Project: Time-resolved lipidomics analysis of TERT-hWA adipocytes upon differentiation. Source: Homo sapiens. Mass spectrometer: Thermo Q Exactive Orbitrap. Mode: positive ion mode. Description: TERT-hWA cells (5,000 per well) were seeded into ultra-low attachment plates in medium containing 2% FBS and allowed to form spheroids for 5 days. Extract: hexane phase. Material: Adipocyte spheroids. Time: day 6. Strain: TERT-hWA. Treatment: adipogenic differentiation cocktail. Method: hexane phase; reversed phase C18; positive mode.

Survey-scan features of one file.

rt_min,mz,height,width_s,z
27.38,281.137,5.9e4,493,-
27.38,444.878,5.0e4,69,-
27.38,353.230,4.6e4,16,-
27.42,289.274,1.8e5,969,-
27.42,294.155,1.5e5,940,-
27.42,295.227,1.1e5,816,-
27.42,385.776,8.6e4,732,-
27.42,407.846,6.2e4,74,-
27.42,601.472,5.5e4,98,-
27.42,362.227,5.5e4,148,-
27.42,341.094,5.3e4,48,-
27.42,399.348,5.2e4,34,-
27.42,548.877,4.9e4,63,-
27.42,374.327,4.9e4,72,-
27.42,355.282,4.8e4,26,-
27.42,300.217,4.4e4,11,-
27.47,306.301,1.8e5,1269,-
27.47,279.232,1.5e5,813,-
27.47,322.869,8.3e4,220,-
27.47,628.500,8.1e4,1034,-
27.47,666.688,6.4e4,447,-
27.47,330.301,6.1e4,492,-
27.47,284.222,5.0e4,119,-
27.47,267.269,4.7e4,11,-
27.47,288.254,4.6e4,34,-
27.51,363.172,1.5e5,905,-
27.51,261.243,1.0e5,835,-
27.51,363.311,5.2e4,50,-
27.51,766.582,5.0e4,48,-
27.55,445.637,1.6e5,151,-
27.55,313.274,1.4e5,727,-
27.55,352.248,1.3e5,608,-
27.55,406.786,6.9e4,214,-
27.55,368.292,6.6e4,458,-
27.55,268.199,6.0e4,493,-
27.55,392.796,4.6e4,18,-
27.55,277.216,4.4e4,16,-
27.55,263.164,4.2e4,34,-
27.60,289.932,1.7e5,299,-
27.60,428.199,1.3e5,727,-
27.60,334.186,7.1e4,413,-
27.60,446.306,6.2e4,69,-
27.60,415.317,6.0e4,347,-
27.60,544.458,4.6e4,34,-
27.64,281.843,8.0e4,185,-
27.64,416.374,5.5e4,140,-
27.64,391.258,4.4e4,220,-
27.69,338.269,1.2e5,606,-
27.69,276.217,6.4e4,480,-
27.69,378.831,6.3e4,132,-
27.69,701.256,5.0e4,85,-
27.69,485.360,5.0e4,117,-
27.69,402.358,4.9e4,40,-
27.69,254.824,4.1e4,16,-
27.69,286.274,4.1e4,21,-
27.73,370.129,1.2e5,722,-
27.73,386.919,9.0e4,312,-
27.73,349.237,5.6e4,381,-
27.73,295.116,5.4e4,259,-
27.73,293.869,4.9e4,63,-
27.73,483.866,4.9e4,66,-
27.73,279.195,4.9e4,58,-
27.73,430.244,4.8e4,24,-
27.73,417.818,3.9e4,11,-
27.77,255.232,1.6e5,967,-
27.77,320.872,1.3e5,241,-
27.77,334.837,6.7e4,608,-
27.77,330.264,6.2e4,77,-
27.77,464.293,6.0e4,185,-
27.77,336.902,6.0e4,18,-
27.77,309.284,4.2e4,18,-
27.82,371.885,4.3e4,13,-
27.86,273.185,2.4e5,722,-
27.91,585.377,5.3e4,100,-
27.91,267.269,4.5e4,42,-
27.91,736.544,4.2e4,21,-
27.95,365.919,1.3e5,180,3
27.95,269.175,8.9e4,845,-
27.95,299.258,8.4e4,689,-
27.95,256.821,6.0e4,114,-
27.95,364.234,5.4e4,106,-
27.99,492.442,1.8e5,331,-
27.99,504.348,8.1e4,220,2
27.99,380.827,6.1e4,116,-
27.99,257.211,4.4e4,45,-
27.99,277.216,4.3e4,21,-
27.99,341.268,3.9e4,37,-
28.04,256.264,1.3e5,980,-
28.04,761.222,4.1e4,32,-
28.08,363.253,1.5e5,673,-
28.08,315.253,1.3e5,670,-
28.08,264.910,8.6e4,291,-
28.08,378.213,6.2e4,469,-
28.08,389.255,6.0e4,21,-
28.08,295.263,4.5e4,48,-
28.13,379.253,5.6e4,124,-
28.13,371.102,4.9e4,45,-
28.17,310.223,1.2e5,1313,-
28.17,334.479,7.2e4,61,-
28.17,311.184,5.4e4,316,-
28.17,458.844,5.1e4,77,-
28.17,538.145,4.9e4,53,-
28.17,766.582,4.6e4,24,-
28.21,352.306,9.0e4,926,-
28.21,520.438,6.2e4,495,-
28.21,286.202,5.6e4,77,-
28.26,328.012,2.2e5,727,-
28.26,269.248,1.7e5,956,-
28.26,260.194,8.9e4,876,-
28.26,405.849,6.9e4,182,-
28.26,274.189,6.5e4,373,-
28.26,297.131,5.8e4,376,-
28.26,667.951,5.4e4,58,-
28.26,290.160,5.1e4,50,-
28.26,336.903,5.1e4,21,-
28.26,583.378,4.9e4,37,-
28.26,330.264,4.1e4,16,-
28.30,308.280,2.3e5,1310,-
28.30,556.443,2.0e5,1135,1
28.30,483.409,1.4e5,1084,-
28.35,562.367,1.9e5,881,-
28.35,309.228,1.6e5,1068,-
28.35,316.212,5.8e4,127,-
28.35,399.348,4.9e4,24,-
28.39,267.232,6.3e4,432,-
28.39,381.341,6.0e4,614,-
28.39,309.168,5.2e4,122,-
28.43,272.150,1.2e5,627,-
28.43,336.202,7.0e4,222,-
28.43,485.360,5.9e4,40,-
28.43,303.985,4.3e4,18,-
28.43,456.230,4.1e4,21,-
28.48,357.147,9.1e4,503,-
28.48,385.154,4.2e4,37,-
28.52,335.222,1.0e5,792,-
28.52,409.373,7.6e4,1039,-
28.52,262.165,6.4e4,447,-
28.52,692.835,4.9e4,26,-
28.52,330.264,4.4e4,56,-
28.52,472.437,4.2e4,18,-
28.57,751.563,6.6e4,546,-
28.57,327.179,5.0e4,279,-
28.57,529.462,4.2e4,45,-
28.61,371.163,7.8e4,455,-
28.61,361.856,5.4e4,235,-
28.61,555.466,4.8e4,63,-
28.61,328.249,3.9e4,19,-
28.65,478.390,2.5e5,614,-
28.65,260.186,1.6e5,735,-
28.65,456.847,7.3e4,463,-
28.65,377.269,5.1e4,132,-
28.65,563.822,5.1e4,50,-
28.65,309.131,4.5e4,58,-
28.65,567.574,4.4e4,13,-
28.65,310.200,4.2e4,21,-
28.65,317.136,4.2e4,19,-
28.70,366.264,1.1e5,616,-
28.70,359.859,8.3e4,641,-
28.70,402.358,5.1e4,71,-
28.74,320.316,7.2e4,713,-
28.74,264.853,5.7e4,265,-
28.74,483.866,4.9e4,58,-
28.74,369.298,4.9e4,40,-
28.74,259.205,4.7e4,11,-
28.79,388.859,7.8e4,410,-
28.79,266.850,6.0e4,87,-
28.79,277.178,5.1e4,175,-
28.79,312.239,4.4e4,21,-
28.79,430.390,3.8e4,19,-
28.83,414.314,1.8e5,816,-
28.83,450.358,1.0e5,606,-
28.83,470.246,9.5e4,479,-
28.83,571.462,9.1e4,878,-
28.83,479.394,8.2e4,789,-
28.83,332.840,7.0e4,560,-
28.83,281.211,5.9e4,296,-
28.83,363.311,5.4e4,79,-
28.83,317.194,4.5e4,61,-
28.83,383.332,4.1e4,26,-
28.87,313.162,9.2e4,732,-
28.87,303.290,7.2e4,638,-
28.92,363.231,6.5e4,172,-
28.92,325.293,5.6e4,206,-
28.92,355.282,5.1e4,11,-
28.92,760.823,4.9e4,34,-
28.92,327.178,4.5e4,21,-
28.92,290.160,4.3e4,24,-
28.96,261.131,6.5e4,50,-
28.96,429.320,4.5e4,37,-
28.96,585.477,4.4e4,26,-
28.96,307.190,4.1e4,26,-
29.01,318.191,8.9e4,878,-
29.01,332.332,5.2e4,85,-
29.01,305.172,4.3e4,69,-
29.05,258.170,4.9e4,85,-
29.09,414.184,5.5e4,254,-
29.09,283.840,5.3e4,69,-
29.09,285.169,4.3e4,24,-
29.09,256.080,3.9e4,37,-
29.14,369.189,5.3e4,19,-
